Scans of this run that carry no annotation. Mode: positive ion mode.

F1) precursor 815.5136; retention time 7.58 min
m/z;rel_int
815.5138;100

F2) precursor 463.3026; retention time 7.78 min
m/z;rel_int
148.9972;5
313.2743;7
314.2822;3
337.1538;3
337.2714;5
461.2643;29
463.3041;100

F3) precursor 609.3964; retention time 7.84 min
m/z;rel_int
483.2427;5
606.4200;5
609.3979;100

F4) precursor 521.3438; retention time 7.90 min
m/z;rel_int
433.1585;4
519.2634;30
519.3279;4
521.3452;100

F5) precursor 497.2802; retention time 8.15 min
m/z;rel_int
441.2160;19
497.2802;100

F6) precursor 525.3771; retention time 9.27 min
m/z;rel_int
381.3338;4
525.3781;100

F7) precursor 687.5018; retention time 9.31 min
m/z;rel_int
687.5021;100

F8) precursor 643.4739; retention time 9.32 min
m/z;rel_int
263.2380;2
519.4074;12
643.4758;100

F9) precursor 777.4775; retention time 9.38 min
m/z;rel_int
146.9813;8
149.0043;4
184.0735;100
347.0930;6
721.4859;4
774.5012;4
777.4762;42

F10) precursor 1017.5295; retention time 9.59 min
m/z;rel_int
959.5684;100
960.5749;53
961.5773;20
962.5949;5

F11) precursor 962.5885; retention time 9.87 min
m/z;rel_int
521.3106;1
681.3458;7
682.3499;2
683.3633;7
684.3553;3
760.4890;2
761.4934;2
799.5255;2
962.5897;100

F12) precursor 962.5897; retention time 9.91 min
m/z;rel_int
681.3423;8
682.3449;3
683.3594;7
684.3640;2
736.5359;5
737.5343;4
760.4871;2
799.5388;2
962.5893;100

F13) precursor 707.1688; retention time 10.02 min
m/z;rel_int
357.0736;5
707.1719;100

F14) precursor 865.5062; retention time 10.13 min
m/z;rel_int
519.2919;10
520.2934;5
559.2792;4
797.5166;100
798.5220;59
799.5258;14
800.5253;3
819.5000;4

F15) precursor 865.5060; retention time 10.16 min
m/z;rel_int
519.2971;9
745.4616;6
746.4779;5
797.5194;100
798.5222;55
799.5203;19
804.5517;10
805.5505;5
819.5103;5

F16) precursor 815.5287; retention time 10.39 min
m/z;rel_int
148.9979;3
333.2823;4
377.2625;3
670.5540;3
691.5289;12
692.5321;3
745.4734;15
746.4797;6
815.5291;100

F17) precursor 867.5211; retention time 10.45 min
m/z;rel_int
519.2942;4
521.3084;5
745.4707;3
799.5341;100
800.5366;57
801.5415;15
802.5388;4
821.5119;3

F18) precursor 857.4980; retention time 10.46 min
m/z;rel_int
283.0189;47
285.0207;3
519.2973;5
521.3190;6
575.5071;9
576.5068;4
597.4854;4
799.5325;100
800.5358;49
801.5374;11
857.5087;11

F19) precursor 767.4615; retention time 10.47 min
m/z;rel_int
164.0078;5
170.9773;9
184.0725;5
195.0053;4
200.9523;4
323.1950;9
325.2115;19
465.2353;10
467.2594;10
487.2184;8
489.2379;9
623.4945;4
767.4615;100

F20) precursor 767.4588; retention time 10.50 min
m/z;rel_int
170.9779;4
195.0030;6
323.1996;8
324.1956;3
325.2126;6
429.3299;3
430.3325;3
465.2377;4
467.2545;5
487.2195;4
489.2302;6
623.5062;2
764.5189;2
764.5770;3
765.5616;2
767.4609;100

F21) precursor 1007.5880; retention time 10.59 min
m/z;rel_int
745.4849;4
767.4565;5
939.6013;100
940.6059;51
941.6063;18
942.6021;6

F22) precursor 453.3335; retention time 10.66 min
m/z;rel_int
90.9775;5
184.8893;10
187.0366;100
188.0398;7
205.0463;6
453.3326;19

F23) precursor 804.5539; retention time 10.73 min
m/z;rel_int
146.9806;7
226.9493;4
521.3107;16
522.3240;5
599.5034;5
621.4882;9
622.4894;6
745.4766;17
746.4805;6
747.5003;4
801.5505;100
802.5532;68
804.5508;12

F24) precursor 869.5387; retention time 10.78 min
m/z;rel_int
521.3047;6
522.3202;3
561.3034;4
745.4741;8
801.5484;100
802.5521;56
803.5511;15
804.5602;4

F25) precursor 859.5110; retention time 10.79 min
m/z;rel_int
283.0188;11
605.2404;5
801.5485;100
802.5541;57
803.5602;8
804.5651;7
855.5895;8
856.6058;7
857.5198;6
857.5764;5

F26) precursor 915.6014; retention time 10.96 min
m/z;rel_int
148.9984;4
216.9231;7
619.4721;7
659.3570;9
745.4719;31
746.4848;15
915.6017;100

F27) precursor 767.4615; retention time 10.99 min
m/z;rel_int
170.9790;10
195.0020;5
200.9486;6
323.1943;12
325.2090;16
465.2360;10
467.2492;13
487.2141;8
489.2337;7
643.4528;8
767.4567;100

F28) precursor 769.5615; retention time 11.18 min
m/z;rel_int
195.0014;5
226.9498;9
323.1941;11
325.2084;10
465.2365;10
467.2588;5
487.2206;10
488.2155;4
489.2359;5
767.4600;68
769.5603;100

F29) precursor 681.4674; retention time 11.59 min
m/z;rel_int
90.9762;7
216.9218;10
226.9541;5
295.8981;6
317.8783;15
613.4789;100
614.4879;40
615.4847;6
679.4606;6

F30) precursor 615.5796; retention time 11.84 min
m/z;rel_int
615.5786;100

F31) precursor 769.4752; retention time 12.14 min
m/z;rel_int
158.9632;6
170.9780;7
195.0001;5
226.9512;13
317.8759;5
325.2159;16
326.2130;8
467.2517;16
489.2366;25
767.4625;10
769.4758;100

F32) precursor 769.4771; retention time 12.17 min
m/z;rel_int
158.9655;4
170.9794;6
226.9507;8
325.2098;11
467.2540;9
489.2375;14
767.4630;12
769.4764;100

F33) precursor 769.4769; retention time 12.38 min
m/z;rel_int
170.9807;3
226.9494;5
317.8802;2
325.2123;11
326.2137;3
467.2530;11
468.2574;3
489.2343;11
490.2396;4
767.4601;4
769.4758;100

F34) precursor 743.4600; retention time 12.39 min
m/z;rel_int
148.9972;100
167.0073;7
263.2393;7
295.8940;6
465.2381;7
467.2548;18
468.2529;9
485.2849;7
599.5046;47
600.5112;7
619.4634;5
621.4857;93
622.4917;25
639.4736;6
741.4559;8
741.5244;6
743.4584;45

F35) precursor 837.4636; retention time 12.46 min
m/z;rel_int
226.9512;8
325.2101;12
467.2539;12
468.2597;3
489.2364;7
490.2493;4
769.4782;100
770.4794;61
771.4925;18
772.4794;5
772.5421;3

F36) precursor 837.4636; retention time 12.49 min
m/z;rel_int
226.9499;7
325.2107;6
467.2567;4
489.2331;7
769.4758;100
770.4788;55
771.4864;16
772.4947;6

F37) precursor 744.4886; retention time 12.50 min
m/z;rel_int
123.1191;4
148.9971;100
167.0047;5
263.2369;5
299.1964;4
301.2105;8
325.2069;4
439.2190;5
467.2538;19
485.2574;5
489.2471;5
599.5042;36
600.5063;16
621.4846;92
622.4887;40
639.4992;5
729.1526;4
741.4465;5
744.4913;39

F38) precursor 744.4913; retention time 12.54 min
m/z;rel_int
109.1026;3
148.9973;100
167.0089;7
263.2379;8
443.2474;3
465.2408;4
467.2529;27
489.2292;3
599.5074;41
600.5072;12
621.4847;88
622.4879;25
639.5062;4
728.8232;4
729.1577;3
744.4936;33

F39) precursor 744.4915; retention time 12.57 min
m/z;rel_int
81.0698;4
87.9782;3
95.0868;4
123.1148;4
148.9974;100
167.0070;7
170.9815;4
226.9510;3
263.2378;9
301.2099;5
325.2080;4
465.2429;3
467.2534;24
468.2583;5
469.2639;3
489.2358;5
599.5054;37
600.5060;8
621.4875;77
622.4874;29
623.4885;4
639.4957;3
741.4377;6
744.4932;32

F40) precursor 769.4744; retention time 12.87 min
m/z;rel_int
158.9590;1
170.9802;8
211.0129;1
226.9498;3
317.8785;2
325.2112;19
326.2139;2
433.2122;2
467.2542;13
468.2527;3
489.2363;14
490.2372;5
767.4604;2
769.4745;100

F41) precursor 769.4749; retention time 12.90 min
m/z;rel_int
158.9657;1
170.9784;5
226.9540;3
325.2105;20
326.2155;3
433.2076;2
467.2536;14
468.2521;3
489.2300;10
490.2400;3
767.4697;2
769.4748;100

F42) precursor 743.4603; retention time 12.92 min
m/z;rel_int
148.9967;88
170.9778;6
301.2094;5
465.2359;8
467.2525;26
487.2180;6
489.2375;6
599.5027;41
600.5057;14
621.4881;100
622.4900;32
639.4974;11
743.4611;56

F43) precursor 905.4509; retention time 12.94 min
m/z;rel_int
216.9177;5
226.9478;11
769.4764;100
770.4799;53
771.4919;8
772.4722;5
835.6398;30
836.6499;11
837.6522;6

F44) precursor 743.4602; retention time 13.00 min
m/z;rel_int
109.1004;6
148.9972;100
226.9537;4
301.2144;8
325.2104;7
461.2076;5
465.2349;6
467.2530;30
468.2540;7
487.2211;7
489.2307;8
599.5020;30
600.5103;13
621.4865;79
622.4900;18
639.5013;5
743.4623;48

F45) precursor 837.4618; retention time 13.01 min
m/z;rel_int
226.9488;8
467.2571;6
489.2357;7
769.4755;100
770.4799;44
771.4795;15
772.4930;6
773.4988;4

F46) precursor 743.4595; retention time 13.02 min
m/z;rel_int
109.0990;6
121.0996;5
123.1155;5
148.9963;90
150.0004;5
158.9631;5
167.0063;11
263.2382;12
301.2060;7
443.2580;5
465.2361;16
467.2501;28
489.2403;7
599.5042;41
600.5089;12
621.4827;100
622.4926;27
741.4510;6
743.4590;51

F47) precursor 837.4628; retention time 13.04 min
m/z;rel_int
170.9806;4
226.9538;8
317.8722;4
325.2165;3
467.2563;6
489.2384;6
769.4765;100
770.4802;66
771.4855;15
772.4957;5
773.5013;3

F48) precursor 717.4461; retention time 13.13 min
m/z;rel_int
109.1040;5
120.9658;5
135.1198;7
148.9996;21
195.0020;6
200.9500;8
239.2395;6
263.2379;9
310.9248;5
437.2040;26
438.2057;9
461.2030;27
462.2039;7
573.4854;18
574.4969;7
575.5060;83
576.5086;29
595.4680;21
596.4749;6
597.4908;13
598.4893;5
619.4656;13
620.4654;7
621.4838;12
623.5007;6
715.4301;13
717.4421;100

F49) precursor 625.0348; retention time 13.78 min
m/z;rel_int
477.9891;5
540.0060;11
558.0158;4
622.0289;100
623.0324;18

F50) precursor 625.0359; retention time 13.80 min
m/z;rel_int
477.9891;4
540.0062;11
558.0165;4
622.0291;100
623.0316;18

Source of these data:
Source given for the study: food metagenome
MS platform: maXis
Time: Day 1
Material: tomato
Method: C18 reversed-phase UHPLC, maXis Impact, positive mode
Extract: ethanol
Data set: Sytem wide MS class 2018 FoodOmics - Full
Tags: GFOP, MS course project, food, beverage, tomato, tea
